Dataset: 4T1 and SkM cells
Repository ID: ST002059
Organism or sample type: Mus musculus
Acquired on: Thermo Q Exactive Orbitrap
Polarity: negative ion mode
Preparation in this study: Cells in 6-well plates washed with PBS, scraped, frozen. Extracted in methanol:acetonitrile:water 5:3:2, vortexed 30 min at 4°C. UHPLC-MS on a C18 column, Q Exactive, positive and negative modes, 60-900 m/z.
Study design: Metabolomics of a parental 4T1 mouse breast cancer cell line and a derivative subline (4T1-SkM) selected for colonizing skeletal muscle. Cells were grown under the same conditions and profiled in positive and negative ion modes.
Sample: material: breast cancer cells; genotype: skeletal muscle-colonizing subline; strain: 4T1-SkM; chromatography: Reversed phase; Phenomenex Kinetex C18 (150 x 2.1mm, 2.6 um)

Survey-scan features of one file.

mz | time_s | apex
451.256 | 139 | 2.0e3
445.239 | 139 | 5.2e4
118.931 | 139 | 2.9e4
99.924 | 139 | 1.0e4
381.260 | 139 | 9.8e3
509.261 | 139 | 5.5e3
468.233 | 139 | 3.9e3
876.506 | 139 | 3.4e3
93.000 | 139 | 2.7e3
465.270 | 139 | 2.3e3
532.250 | 139 | 2.0e3
301.166 | 140 | 1.0e5
529.465 | 140 | 4.1e4
513.238 | 140 | 6.2e3
419.348 | 140 | 2.3e3
780.570 | 140 | 2.0e3
375.494 | 140 | 2.0e3
299.259 | 140 | 2.0e4
87.044 | 140 | 2.9e3
130.040 | 141 | 3.6e4
297.244 | 141 | 3.5e4
132.056 | 141 | 3.4e4
144.056 | 141 | 8.5e3
146.071 | 141 | 7.9e3
161.082 | 141 | 6.8e3
158.046 | 141 | 6.5e3
208.109 | 141 | 3.0e3
431.320 | 141 | 2.9e3
389.522 | 141 | 2.1e3
131.035 | 141 | 3.6e4
157.051 | 141 | 1.7e4
171.067 | 141 | 1.6e4
408.268 | 141 | 1.4e4
147.030 | 141 | 8.4e3
423.270 | 141 | 8.0e3
780.519 | 141 | 4.8e3
535.349 | 141 | 3.5e3
156.056 | 141 | 3.3e3
301.238 | 141 | 3.0e3
411.234 | 141 | 2.2e3
248.973 | 141 | 2.1e3
94.979 | 142 | 2.4e4
269.212 | 142 | 1.5e4
465.307 | 142 | 1.5e4
95.552 | 142 | 3.4e3
225.186 | 143 | 1.4e4
219.175 | 143 | 1.2e4
525.310 | 143 | 2.7e3
389.098 | 143 | 2.8e3
405.286 | 143 | 2.5e3
239.059 | 143 | 3.0e4
165.040 | 143 | 8.6e3
361.260 | 143 | 7.0e3
223.028 | 143 | 7.0e3
470.286 | 143 | 6.8e3
466.309 | 143 | 6.3e3
452.294 | 143 | 5.2e3
162.077 | 143 | 2.4e3
143.990 | 143 | 2.0e3
485.069 | 144 | 7.2e4
407.265 | 144 | 6.4e4
92.024 | 144 | 3.5e4
387.294 | 144 | 3.5e4
90.008 | 144 | 2.2e4
301.217 | 144 | 1.8e4
446.242 | 144 | 1.6e4
91.029 | 144 | 1.4e4
521.390 | 144 | 1.4e4
404.329 | 144 | 1.3e4
271.228 | 144 | 1.0e4
125.899 | 144 | 1.0e4
545.264 | 144 | 8.3e3
701.539 | 144 | 5.8e3
481.302 | 144 | 5.8e3
401.141 | 144 | 5.2e3
379.297 | 144 | 4.8e3
411.251 | 144 | 3.3e3
820.562 | 144 | 3.1e3
149.046 | 144 | 3.1e3
679.549 | 144 | 3.1e3
90.026 | 144 | 2.9e3
136.990 | 144 | 2.9e3
277.051 | 144 | 2.8e3
527.200 | 144 | 2.4e3
545.210 | 144 | 2.2e3
283.228 | 144 | 1.8e3
595.373 | 144 | 2.4e3
437.291 | 145 | 3.0e4
413.247 | 145 | 9.2e3
424.278 | 145 | 8.8e3
199.133 | 145 | 3.0e3
417.304 | 145 | 2.8e3
141.066 | 145 | 2.5e3
213.185 | 146 | 5.3e4
387.276 | 146 | 1.2e4
543.482 | 146 | 1.2e4
373.261 | 146 | 1.1e4
409.255 | 146 | 6.9e3
207.012 | 146 | 3.8e3
409.271 | 146 | 2.3e3
535.350 | 146 | 2.2e3
671.268 | 146 | 3.5e4
187.097 | 146 | 6.3e3
100.003 | 146 | 2.8e3
118.931 | 147 | 2.7e4
467.233 | 147 | 1.3e4
597.368 | 147 | 1.3e4
99.924 | 147 | 1.0e4
753.226 | 147 | 1.0e4
527.253 | 147 | 8.9e3
674.269 | 147 | 5.8e3
535.274 | 147 | 4.6e3
78.917 | 147 | 4.1e3
521.219 | 147 | 4.1e3
144.066 | 147 | 3.6e3
178.880 | 147 | 3.3e3
105.018 | 147 | 3.2e3
431.320 | 147 | 3.2e3
111.007 | 147 | 3.1e3
462.350 | 147 | 2.6e3
217.854 | 147 | 2.3e3
309.175 | 147 | 2.3e3
196.062 | 147 | 2.1e3
451.292 | 147 | 1.9e4
423.270 | 147 | 1.1e4
586.531 | 147 | 4.3e3
185.118 | 147 | 4.1e3
612.331 | 147 | 3.9e3
148.905 | 147 | 3.5e3
145.086 | 147 | 2.7e3
160.910 | 147 | 2.1e3
678.450 | 147 | 2.0e3
327.233 | 148 | 5.8e4
92.024 | 148 | 3.0e4
90.008 | 148 | 1.5e4
91.029 | 148 | 1.4e4
108.019 | 148 | 1.0e4
251.201 | 148 | 6.7e3
413.291 | 148 | 6.0e3
425.268 | 148 | 4.0e3
147.945 | 148 | 3.6e3
191.056 | 148 | 2.9e3
135.066 | 148 | 2.9e3
248.960 | 148 | 2.4e3
171.102 | 148 | 1.4e4
374.282 | 148 | 7.3e3
294.982 | 148 | 2.9e3
144.040 | 148 | 2.3e3
581.359 | 148 | 2.3e3
277.217 | 149 | 4.8e3
174.078 | 149 | 4.0e3
181.036 | 149 | 2.6e3
442.265 | 149 | 2.4e3
129.030 | 149 | 2.3e3
301.238 | 149 | 2.2e3
142.040 | 149 | 2.1e3
252.100 | 149 | 1.8e3
239.201 | 149 | 9.3e3
611.329 | 149 | 7.0e3
522.392 | 149 | 6.3e3
495.300 | 149 | 5.5e3
641.572 | 149 | 3.9e3
485.271 | 149 | 3.3e3
367.359 | 149 | 3.2e3
156.066 | 149 | 3.0e3
411.251 | 149 | 2.8e3
166.993 | 149 | 2.1e3
539.326 | 150 | 3.7e3
389.520 | 150 | 3.2e3
657.334 | 150 | 1.9e3
485.068 | 150 | 1.8e4
107.037 | 150 | 6.0e3
329.271 | 150 | 2.4e3
116.962 | 150 | 1.9e3
129.018 | 150 | 1.7e3
125.899 | 151 | 9.4e3
108.901 | 151 | 2.4e3
447.236 | 151 | 2.4e3
121.943 | 151 | 2.2e3
164.020 | 151 | 3.0e3
179.055 | 151 | 2.4e3
159.102 | 151 | 2.4e3
311.296 | 152 | 1.5e4
388.297 | 152 | 9.0e3
246.122 | 152 | 4.0e3
100.959 | 152 | 3.4e3
127.050 | 152 | 3.4e3
389.098 | 152 | 3.0e3
405.286 | 152 | 2.7e3
113.023 | 152 | 2.7e3
527.204 | 152 | 2.5e3
215.051 | 152 | 2.2e3
297.244 | 152 | 1.3e4
343.268 | 152 | 3.7e3
118.931 | 153 | 2.9e4
883.535 | 153 | 1.3e4
248.582 | 153 | 1.2e4
125.899 | 153 | 9.8e3
857.519 | 153 | 8.2e3
99.924 | 153 | 8.2e3
332.175 | 153 | 4.8e3
157.991 | 153 | 4.4e3
130.991 | 153 | 4.3e3
337.311 | 153 | 3.8e3
671.351 | 153 | 3.6e3
248.960 | 153 | 3.5e3
525.310 | 153 | 3.4e3
237.089 | 153 | 2.2e3
212.005 | 153 | 2.2e3
213.149 | 153 | 2.2e3
92.024 | 153 | 4.1e4
90.008 | 153 | 3.8e4
107.035 | 153 | 3.7e4
133.051 | 153 | 2.6e4
91.029 | 153 | 2.1e4
633.529 | 153 | 1.3e4
107.024 | 153 | 9.5e3
147.030 | 153 | 8.8e3
155.035 | 153 | 6.2e3
159.030 | 153 | 5.2e3
182.046 | 153 | 5.0e3
145.014 | 153 | 4.9e3
146.035 | 153 | 4.1e3
136.963 | 153 | 3.9e3
173.046 | 153 | 3.6e3
211.073 | 153 | 3.6e3
185.082 | 153 | 3.3e3
116.070 | 153 | 3.0e3
110.991 | 153 | 2.9e3
155.082 | 153 | 2.8e3
557.497 | 154 | 8.2e4
323.190 | 154 | 1.0e4
170.046 | 154 | 6.2e3
205.073 | 154 | 4.3e3
161.045 | 154 | 4.1e3
169.051 | 154 | 3.9e3
134.071 | 154 | 3.1e3
169.958 | 154 | 2.5e3
160.062 | 154 | 2.5e3
136.990 | 154 | 2.3e3
112.954 | 154 | 1.7e3
329.249 | 154 | 3.2e4
449.295 | 154 | 1.7e4
779.566 | 154 | 8.7e3
330.291 | 154 | 4.7e3
184.915 | 154 | 3.8e3
171.019 | 154 | 3.5e3
327.180 | 154 | 2.6e3
378.277 | 154 | 2.1e3
403.325 | 155 | 4.1e4
373.278 | 155 | 3.0e4
341.270 | 155 | 2.6e4
439.306 | 155 | 1.1e4
299.259 | 155 | 9.9e3
378.304 | 155 | 9.4e3
393.312 | 155 | 6.6e3
180.989 | 155 | 4.7e3
535.350 | 155 | 4.2e3
424.273 | 155 | 4.0e3
182.921 | 155 | 3.5e3
166.016 | 155 | 2.7e3
194.049 | 155 | 2.5e3
419.348 | 155 | 2.5e3
154.946 | 155 | 1.8e3
92.024 | 155 | 3.7e4
583.513 | 155 | 2.2e4
93.008 | 155 | 1.4e4
117.019 | 155 | 1.1e4
120.019 | 155 | 1.0e4
425.291 | 155 | 9.8e3
144.019 | 155 | 3.7e3
135.030 | 155 | 3.4e3
85.003 | 155 | 2.0e3
131.009 | 155 | 1.8e3
525.282 | 156 | 7.1e3
661.492 | 156 | 2.7e3
774.538 | 156 | 2.1e3
111.007 | 156 | 1.9e3
297.244 | 157 | 1.9e4
96.055 | 157 | 5.3e3
239.060 | 157 | 8.1e3
773.534 | 157 | 4.4e3
173.117 | 157 | 3.1e3
702.542 | 157 | 2.6e3
212.005 | 157 | 2.4e3
415.324 | 157 | 2.2e3
108.995 | 158 | 9.2e4
126.904 | 158 | 3.7e4
524.278 | 158 | 2.3e4
221.800 | 158 | 2.1e4
194.988 | 158 | 1.4e4
125.899 | 158 | 1.2e4
778.561 | 158 | 1.2e4
244.985 | 158 | 9.1e3
441.262 | 158 | 8.9e3
393.287 | 158 | 6.7e3
832.604 | 158 | 6.0e3
144.991 | 158 | 5.8e3
341.174 | 158 | 5.1e3
224.803 | 158 | 4.8e3
187.006 | 158 | 4.5e3
80.915 | 158 | 4.2e3
113.988 | 158 | 4.1e3
129.975 | 158 | 4.0e3
164.034 | 158 | 3.7e3
171.011 | 158 | 3.3e3
389.520 | 158 | 3.2e3
282.207 | 158 | 2.8e3
217.853 | 158 | 2.6e3
221.081 | 158 | 2.5e3
178.880 | 158 | 2.4e3
225.796 | 158 | 1.5e4
609.529 | 158 | 9.5e3
132.899 | 158 | 8.2e3
180.923 | 158 | 5.4e3
144.066 | 158 | 3.0e3
765.556 | 158 | 3.0e3
279.233 | 159 | 8.9e4
641.091 | 159 | 1.4e4
99.924 | 159 | 8.9e3
240.081 | 159 | 3.1e3
99.007 | 159 | 2.4e3
200.094 | 159 | 4.8e3
177.077 | 159 | 4.3e3
363.249 | 159 | 3.9e3
121.039 | 159 | 3.3e3
140.045 | 159 | 2.7e3
852.611 | 159 | 1.9e3
138.030 | 160 | 3.5e3
415.307 | 160 | 9.2e4
401.291 | 160 | 8.1e4
391.262 | 160 | 3.6e4
393.259 | 160 | 1.4e4
162.066 | 160 | 4.6e3
351.291 | 160 | 3.2e3
172.097 | 160 | 3.0e3
158.911 | 160 | 2.9e3
107.035 | 161 | 6.3e4
131.035 | 161 | 5.4e4
92.024 | 161 | 4.2e4
145.051 | 161 | 4.1e4
133.051 | 161 | 3.5e4
130.040 | 161 | 3.3e4
132.056 | 161 | 3.2e4
120.055 | 161 | 2.7e4
157.051 | 161 | 2.5e4
90.008 | 161 | 2.3e4
122.035 | 161 | 2.3e4
121.051 | 161 | 2.2e4
118.040 | 161 | 2.2e4
109.039 | 161 | 1.9e4
134.035 | 161 | 1.6e4
159.067 | 161 | 1.6e4
147.067 | 161 | 1.6e4
93.008 | 161 | 1.6e4
124.050 | 161 | 1.4e4
186.078 | 161 | 1.4e4
120.019 | 161 | 1.3e4
163.062 | 161 | 1.3e4
136.050 | 161 | 1.1e4
148.051 | 161 | 9.6e3
95.024 | 161 | 9.0e3
105.044 | 161 | 8.9e3
69.008 | 161 | 8.8e3
158.046 | 161 | 8.6e3
138.066 | 161 | 7.6e3
213.089 | 161 | 7.5e3
155.035 | 161 | 6.9e3
149.046 | 161 | 6.8e3
184.062 | 161 | 6.7e3
161.046 | 161 | 6.2e3
173.082 | 161 | 5.9e3
144.019 | 161 | 5.0e3
134.071 | 161 | 4.7e3
160.062 | 161 | 3.9e3
174.078 | 161 | 3.9e3
80.024 | 161 | 3.2e3
227.104 | 161 | 2.9e3
144.044 | 161 | 1.9e3
561.438 | 161 | 1.9e3
91.029 | 161 | 1.6e4
831.596 | 161 | 1.1e4
419.320 | 161 | 5.6e3
149.060 | 161 | 2.6e3
405.287 | 161 | 2.3e3
87.044 | 161 | 2.1e3
128.958 | 162 | 3.5e3
299.259 | 162 | 1.1e4
367.243 | 162 | 1.1e4
221.066 | 162 | 2.7e3
166.017 | 162 | 2.7e3
344.978 | 162 | 2.4e3
116.962 | 162 | 2.0e3
571.513 | 163 | 3.2e4
305.249 | 163 | 3.1e4
128.003 | 163 | 4.4e3
418.300 | 163 | 2.9e3
266.152 | 163 | 2.7e3
215.051 | 163 | 2.7e3
166.993 | 163 | 2.6e3
